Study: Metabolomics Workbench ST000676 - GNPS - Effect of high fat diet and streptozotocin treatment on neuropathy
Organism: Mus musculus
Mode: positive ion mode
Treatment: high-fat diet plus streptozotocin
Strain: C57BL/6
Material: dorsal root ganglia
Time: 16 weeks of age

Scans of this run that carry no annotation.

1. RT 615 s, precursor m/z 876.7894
Mass  relative abundance
573.4783  0.01
574.4948  0.02
575.4996  0.04
576.5013  0.07
577.5080  0.10
578.5148  0.11
579.5226  0.08
580.5281  0.02
581.5331  0.01
600.5111  0.02
601.5160  0.04
602.5181  0.07
603.5243  0.09
604.5294  0.03
605.5249  0.01
605.5539  0.01
689.6637  0.01
690.6547  0.01
691.6490  0.08
841.7555  0.01
858.7434  0.01
859.7578  0.10
873.9839  0.01
876.7871  1.00

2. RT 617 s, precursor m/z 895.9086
Mass  relative abundance
88.1122  1.00
89.1152  0.40
184.0694  0.26
550.4965  0.19
551.4855  0.29
551.5109  0.81
592.8242  0.39
593.8485  0.32
599.5084  0.41
600.5104  0.31
609.8693  0.32
623.5078  0.84
712.6239  0.61
827.7046  0.91
827.7400  0.22
830.6862  0.34
836.6121  0.32
836.6375  0.29
860.6890  0.23
860.7396  0.29
878.7255  0.49
879.7490  0.21

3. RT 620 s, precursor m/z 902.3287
Mass  relative abundance
575.5096  0.06
576.5136  0.04
577.5157  0.02
578.5275  0.05
579.5278  0.09
580.5209  0.05
596.8690  0.06
597.8648  0.43
598.8701  0.03
599.5227  0.03
599.5941  0.03
600.5187  0.05
601.5194  0.41
602.5227  1.00
603.5302  0.41
604.5381  0.43
605.5387  0.11
613.8967  0.20
626.5253  0.02
627.5315  0.04
630.5562  0.03
717.6739  0.05
884.7622  0.04
884.7912  0.09
885.7650  0.03
885.7933  0.04
885.8183  0.02
902.3294  0.65

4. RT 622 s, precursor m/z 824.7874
Mass  relative abundance
239.2351  0.02
314.2719  0.02
522.4563  0.03
523.4532  0.03
523.4731  0.05
523.5027  0.02
524.4777  0.24
525.4754  0.21
549.4875  0.20
550.4890  0.78
551.4947  1.00
552.5064  0.28
553.5105  0.33
577.5210  0.06
578.5240  0.23
579.5283  0.33
806.6454  0.02
807.7281  0.04
822.1814  0.02

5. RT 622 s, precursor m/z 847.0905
Mass  relative abundance
184.0720  0.05
237.2199  0.05
263.2424  0.03
265.2518  0.02
313.2731  0.06
319.2669  0.06
339.2741  0.02
536.6135  0.05
536.6304  0.05
537.6281  0.04
547.4688  0.41
549.4918  0.69
551.5057  0.13
573.4816  0.68
575.5018  1.00
577.5080  0.04
577.5264  0.05
601.4918  0.04
601.5223  0.20
603.5211  0.05
661.5815  0.05
661.6138  0.20
661.6531  0.02
662.5981  0.03
662.6199  0.15
811.7225  0.08
829.7030  0.08
829.7291  0.10

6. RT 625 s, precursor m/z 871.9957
Mass  relative abundance
123.1255  0.05
184.0731  0.64
185.0785  0.13
536.5955  0.04
536.6219  0.16
571.4669  0.06
573.4906  0.78
574.4855  0.16
574.5110  0.22
575.5024  1.00
577.5259  0.11
592.6159  0.20
593.6465  0.17
593.6815  0.12
598.4905  0.09
599.4973  0.46
599.5210  0.23
600.4941  0.29
600.5195  0.06
601.5012  0.06
601.5223  0.32
603.5374  0.15
686.6207  0.06
687.6202  0.14
687.6486  0.15
854.7260  0.17
854.7631  0.31
855.7593  0.16

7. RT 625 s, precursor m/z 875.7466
Mass  relative abundance
239.2361  0.02
245.2263  0.02
263.2362  0.07
264.2394  0.03
265.2525  0.03
266.2551  0.02
313.2729  0.03
314.2770  0.02
319.2628  0.01
337.2737  0.01
339.2904  0.03
340.2929  0.02
552.5076  0.01
573.4901  0.05
574.4946  0.10
575.5038  0.72
576.5069  0.94
577.5189  0.64
578.5219  0.85
580.5359  0.02
601.5198  0.70
602.5234  1.00
603.5367  0.14
604.5385  0.30
690.6511  0.02
840.7575  0.07
858.7676  0.40
872.9954  0.05

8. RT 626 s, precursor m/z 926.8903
Mass  relative abundance
245.2245  0.01
263.2363  0.03
265.2521  0.02
289.2541  0.02
291.2667  0.02
337.2718  0.02
339.2895  0.03
365.3071  0.01
536.6144  0.14
553.5012  0.01
571.5083  0.01
578.5234  0.02
579.5234  0.01
599.5051  0.28
601.5201  0.81
603.5353  0.20
604.5400  0.02
605.5396  0.02
625.5239  0.02
627.5361  1.00
629.5518  0.94
631.5657  0.05
645.5428  0.01
891.7850  0.08
909.7950  0.75
923.8477  0.04

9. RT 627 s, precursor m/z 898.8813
Mass  relative abundance
203.1774  0.02
263.2396  0.02
269.2258  0.02
287.2395  0.03
313.2701  0.03
337.2717  0.02
339.2879  0.03
551.5012  0.09
575.5083  0.03
577.5193  0.40
597.4940  0.02
599.5051  0.73
601.5209  1.00
603.5408  0.10
625.5157  0.17
627.5399  0.02
863.7557  0.04
881.7577  0.37
895.9152  0.02

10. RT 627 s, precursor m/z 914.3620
Mass  relative abundance
608.8658  0.09
609.8694  0.90
610.8750  1.00
611.8805  0.82
612.8856  0.46
613.8917  0.19
614.8969  0.03
911.4111  0.02

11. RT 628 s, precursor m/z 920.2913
Mass  relative abundance
613.8934  0.32
614.8974  0.84
615.9005  1.00
616.9036  0.05

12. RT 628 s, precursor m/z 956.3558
Mass  relative abundance
673.5229  0.04
956.3630  1.00

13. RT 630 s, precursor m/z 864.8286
Mass  relative abundance
562.4913  0.07
563.5032  0.26
564.5070  0.65
565.5132  0.81
566.5208  0.50
567.5253  0.49
575.5020  0.16
576.5060  0.62
577.5127  0.74
578.5244  0.35
579.5219  0.50
589.5186  0.25
590.5231  0.86
591.5275  1.00
592.5392  0.12
593.5420  0.13
603.5387  0.06
604.5376  0.17
605.5425  0.23
847.7705  0.11

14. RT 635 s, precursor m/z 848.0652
Mass  relative abundance
184.0740  0.11
263.2434  0.04
547.4648  0.07
548.4858  0.17
549.4868  0.10
549.5005  0.03
550.4809  0.07
550.5140  0.22
551.5047  0.13
551.5229  0.06
552.4830  0.17
573.5091  0.10
574.4921  0.36
575.5060  1.00
576.5123  0.50
576.5522  0.04
577.5001  0.09
577.5410  0.13
578.5345  0.04
591.5434  0.06
602.5295  0.04
603.5406  0.08
661.6184  0.04
662.6149  0.27
662.6348  0.07
663.6221  0.06
760.8341  0.29
830.7349  0.02

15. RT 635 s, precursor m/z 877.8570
Mass  relative abundance
135.1163  0.01
239.2372  0.03
240.2398  0.01
247.2421  0.02
263.2363  0.01
265.2530  0.06
266.2565  0.03
313.2749  0.02
314.2784  0.01
339.2910  0.03
340.2937  0.02
552.5095  0.01
575.5052  0.22
576.5086  0.34
577.5194  0.78
578.5230  1.00
579.5358  0.16
580.1007  0.01
580.5372  0.24
602.6138  0.02
603.5356  0.62
604.5396  0.87
605.5549  0.06
606.5524  0.15
842.7685  0.02
860.7827  0.21
875.0026  0.06

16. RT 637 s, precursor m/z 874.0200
Mass  relative abundance
184.0730  1.00
185.0769  0.13
340.2950  0.07
573.4957  0.26
574.4878  0.39
575.5051  0.78
576.5068  0.85
577.5178  0.23
578.5306  0.12
599.4985  0.11
600.5146  0.41
601.5219  0.58
602.5093  0.11
602.5350  0.28
603.5353  0.17
688.6428  0.21
689.6391  0.30
689.6821  0.12
838.7330  0.06
856.7330  0.16
856.7605  0.24

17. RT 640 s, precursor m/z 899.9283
Mass  relative abundance
508.5666  0.04
578.5201  0.06
599.5032  0.49
600.5106  0.89
601.5233  0.82
602.5256  1.00
603.5383  0.24
604.5390  0.10
882.7661  0.58
896.9141  0.07

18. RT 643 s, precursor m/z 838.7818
Mass  relative abundance
184.0710  0.02
239.2358  0.01
521.2567  0.01
537.4899  0.07
538.5193  0.02
551.5068  0.39
563.5455  0.01
565.5207  0.53
579.5343  0.11
581.5291  0.02
593.5485  0.03
653.5432  0.03
653.5738  0.01
655.6268  0.04
655.6611  0.01
756.5681  0.01
761.5359  0.01
773.5482  0.03
778.5757  0.01
779.5862  0.04
779.6187  0.02
779.6493  0.01
791.5517  0.04
838.7926  1.00

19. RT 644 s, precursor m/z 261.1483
Mass  relative abundance
98.9750  1.00
119.0258  0.31
160.0345  0.18
201.0325  0.61
201.0606  0.61
220.1336  0.64

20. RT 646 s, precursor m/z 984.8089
Mass  relative abundance
59.0600  0.04
100.1164  0.05
102.1290  0.05
184.0736  0.12
564.6832  0.05
578.5478  0.11
603.5374  0.06
604.5885  0.06
605.5554  0.16
606.5787  0.11
671.5021  0.05
883.7597  0.68
883.7858  1.00
883.8237  0.24
899.7375  0.08
926.7390  0.12
959.8138  0.06
981.6941  0.08

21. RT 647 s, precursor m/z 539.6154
Mass  relative abundance
282.3150  0.03
283.3186  0.03
300.3263  0.90
301.3297  1.00
328.3590  0.02
329.3605  0.02
338.3788  0.03
339.3801  0.04
409.4629  0.01
451.5084  0.02

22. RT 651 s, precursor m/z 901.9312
Mass  relative abundance
184.0744  0.03
263.2436  0.02
265.2574  0.02
579.5352  0.04
600.5024  0.03
601.5163  0.60
602.5247  1.00
603.5375  0.32
604.5400  0.53
628.5450  0.02
866.7995  0.02
884.7849  0.20

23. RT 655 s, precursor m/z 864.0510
Mass  relative abundance
537.5198  0.01
538.5256  0.03
561.5278  0.02
562.5254  0.05
563.5405  0.50
564.5446  1.00
565.5558  0.05
566.5601  0.13
575.5075  0.02
576.5072  0.04
577.5222  0.09
578.5256  0.18
589.5551  0.45
590.5599  0.99
591.5732  0.03
592.5735  0.08
603.5320  0.04
604.5383  0.08
618.5865  0.02
846.8015  0.27

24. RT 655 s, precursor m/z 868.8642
Mass  relative abundance
253.2523  0.01
579.5351  0.30
580.5385  0.92
581.5416  1.00
590.6591  0.05
866.0457  0.01

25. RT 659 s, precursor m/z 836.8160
Mass  relative abundance
184.0756  0.05
535.4909  0.02
535.5143  0.03
537.5228  0.37
549.4824  0.03
549.4992  0.02
551.5080  0.08
563.5410  1.00
565.4992  0.02
565.5574  0.18
577.5196  0.15
579.5292  0.02
579.5516  0.02
591.5750  0.08
651.5436  0.14
653.5970  0.05
653.6163  0.03
776.5093  0.02
776.5850  0.02
776.6188  0.02
777.5813  0.05
777.6108  0.13
783.8119  0.02
787.7910  0.02
801.8735  0.02
819.5221  0.02
819.7867  0.12
836.8090  0.66

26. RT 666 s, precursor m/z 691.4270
Mass  relative abundance
301.1410  0.35
413.2688  1.00
691.4202  0.41

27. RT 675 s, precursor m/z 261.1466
Mass  relative abundance
59.0633  0.17
98.9696  0.33
98.9795  0.56
124.0233  0.62
140.0026  0.93
142.0378  1.00
158.9984  0.56
201.0476  0.32
201.0636  0.79

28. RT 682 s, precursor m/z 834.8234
Mass  relative abundance
184.0733  0.06
535.5490  0.23
561.5637  0.44
563.5062  0.04
563.5813  0.19
747.4978  0.21
774.5386  0.03
775.5662  0.04
817.8419  0.05
834.8317  1.00

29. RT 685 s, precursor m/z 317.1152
Mass  relative abundance
102.1267  0.01
111.0458  0.01
128.9559  0.07
248.9604  0.03
256.9619  0.11
257.1194  0.03
264.1995  0.01
317.1149  1.00

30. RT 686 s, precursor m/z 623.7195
Mass  relative abundance
282.3172  0.01
300.3265  0.36
301.3292  0.33
328.3612  0.01
338.3789  0.01
339.3836  0.01
535.6046  0.01
623.7109  1.00

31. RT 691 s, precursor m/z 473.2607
Mass  relative abundance
59.0623  0.13
88.1120  0.01
88.1157  0.01
103.1335  0.01
105.0278  0.01
128.9512  0.01
195.0726  0.01
210.9942  0.01
226.9912  0.02
270.1926  0.01
305.1227  0.01
357.1404  0.01
357.1823  0.01
361.2069  0.02
369.0174  0.02
378.9171  0.02
412.8555  0.02
413.2595  0.26
414.2717  0.06
415.2580  0.02
417.2349  0.07
471.7509  0.02
473.2647  1.00

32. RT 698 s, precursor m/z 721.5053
Mass  relative abundance
59.0621  0.02
397.2755  0.02
422.2798  0.01
451.2185  0.03
579.5510  0.01
580.5369  0.01
605.5637  0.01
606.5553  0.11
623.5146  0.01
646.7164  0.01
661.2798  0.01
721.4991  1.00

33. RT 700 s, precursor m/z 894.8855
Mass  relative abundance
207.9956  0.01
537.5209  0.04
551.5069  0.03
565.5564  0.21
579.5350  0.07
593.5892  0.28
607.5722  0.07
621.6180  1.00
635.5923  0.04
649.6524  0.04
687.6376  0.02
689.6400  0.02
711.6207  0.07
807.5764  0.01
809.6483  0.02
829.6497  0.02
835.6191  0.10
836.6706  0.01
859.7238  0.02
877.8680  0.16
894.8761  0.96

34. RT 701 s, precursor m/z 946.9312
Mass  relative abundance
561.5391  0.01
563.5472  0.04
565.5477  0.01
577.5245  0.06
589.5688  0.01
591.5696  0.04
593.5986  0.03
603.5381  0.02
605.5513  0.02
617.5918  0.04
619.6027  0.37
621.6168  0.05
631.5765  0.03
645.6141  0.05
647.6358  0.46
649.6519  0.05
659.6006  0.06
661.6141  0.03
673.6515  0.51
675.6603  0.04
675.6870  0.01
687.6536  0.01
701.7036  0.01
845.9301  0.03
929.8955  0.14
929.9549  0.02
930.0142  0.01
946.9217  1.00

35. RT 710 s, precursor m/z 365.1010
Mass  relative abundance
80.9473  0.04
86.0969  0.04
88.1136  0.14
128.9543  0.08
149.0228  0.29
183.0127  0.05
185.0420  0.17
203.0502  0.26
205.0843  0.10
211.0041  0.05
226.9907  0.05
242.9606  0.06
244.9026  0.05
244.9446  0.05
263.0197  0.11
263.1471  0.04
264.1341  0.12
264.9628  0.03
279.1532  0.04
304.9548  0.04
305.0312  0.04
305.2482  0.06
307.1222  0.06
320.2941  1.00
320.9771  0.11
330.2661  0.09
347.2867  0.05
348.1818  0.05

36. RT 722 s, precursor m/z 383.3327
Mass  relative abundance
104.9925  0.01
301.1411  1.00
383.3302  0.84

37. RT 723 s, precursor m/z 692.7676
Mass  relative abundance
282.3165  0.02
286.3082  0.02
300.3268  0.06
301.1414  0.31
302.1441  0.21
328.3573  0.41
370.4061  0.06
412.4527  0.03
413.2665  0.63
414.2707  1.00
454.5027  0.05
496.5438  0.01
538.5932  0.03
577.5228  0.57
675.5023  0.02
692.7667  0.81

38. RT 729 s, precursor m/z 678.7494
Mass  relative abundance
338.3790  0.02
356.3896  1.00
661.4584  0.02
678.7520  0.69

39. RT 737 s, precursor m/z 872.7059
Mass  relative abundance
184.0728  0.07
573.4926  0.02
575.5074  0.03
599.4980  0.01
601.5196  0.01
687.6304  0.12
826.9163  0.01
872.7143  1.00

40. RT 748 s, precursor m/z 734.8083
Mass  relative abundance
184.0723  0.33
282.3162  0.04
286.3080  0.02
300.3250  0.05
312.3617  0.01
328.3579  0.17
370.4062  0.02
412.4518  0.03
454.5002  0.02
496.5449  0.01
732.2220  0.01
734.8159  1.00
